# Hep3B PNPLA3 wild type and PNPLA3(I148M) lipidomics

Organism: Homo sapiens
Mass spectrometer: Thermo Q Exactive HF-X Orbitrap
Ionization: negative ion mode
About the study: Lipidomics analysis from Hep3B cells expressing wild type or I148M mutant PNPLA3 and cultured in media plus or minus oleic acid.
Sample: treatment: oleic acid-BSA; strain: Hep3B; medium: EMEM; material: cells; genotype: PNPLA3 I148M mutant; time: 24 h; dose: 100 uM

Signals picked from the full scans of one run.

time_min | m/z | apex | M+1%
18.57 | 742.6316 | 6.3e4 | -
18.59 | 748.6456 | 2.6e5 | 56
18.59 | 670.6272 | 4.8e4 | -
18.62 | 916.7019 | 6.9e4 | 64
18.62 | 706.6724 | 3.8e4 | -
18.65 | 1371.9319 | 2.4e5 | 88
18.65 | 712.6383 | 8.5e4 | -
18.65 | 848.6749 | 5.8e4 | -
18.65 | 229.1078 | 3.6e4 | -
18.66 | 790.6546 | 3.1e5 | 56
18.66 | 1435.9647 | 1.4e5 | 84
18.66 | 1497.9739 | 6.2e4 | 97
18.66 | 739.6577 | 3.6e4 | -
18.68 | 538.5285 | 1.0e5 | 22
18.71 | 698.4712 | 5.6e4 | 108
18.72 | 537.5252 | 2.5e5 | -
18.72 | 1011.8118 | 5.6e4 | 68
18.72 | 1555.9041 | 4.4e4 | 106
18.72 | 1393.9138 | 4.3e4 | 71
18.74 | 1419.9300 | 1.8e5 | 83
18.74 | 736.5848 | 1.2e5 | -
18.74 | 1487.9180 | 6.0e4 | 94
18.81 | 1513.9332 | 1.3e5 | 95
18.81 | 711.4791 | 1.3e5 | 99
18.81 | 846.7558 | 7.2e4 | -
18.81 | 1495.9597 | 6.9e4 | 110
18.81 | 595.5674 | 4.7e4 | -
18.81 | 621.4753 | 3.9e4 | -
18.82 | 834.7557 | 8.1e4 | 70
18.82 | 1581.9208 | 7.8e4 | 99
18.82 | 1649.9069 | 5.2e4 | -
18.82 | 741.5688 | 4.1e4 | -
18.84 | 551.5408 | 2.0e5 | 44
18.84 | 737.5805 | 9.5e4 | -
18.84 | 839.6185 | 8.5e4 | 60
18.85 | 710.6496 | 8.5e4 | -
18.85 | 715.6128 | 8.4e4 | -
18.85 | 1386.9516 | 6.0e4 | -
18.85 | 856.6795 | 4.4e4 | -
18.87 | 747.6159 | 2.0e5 | 25
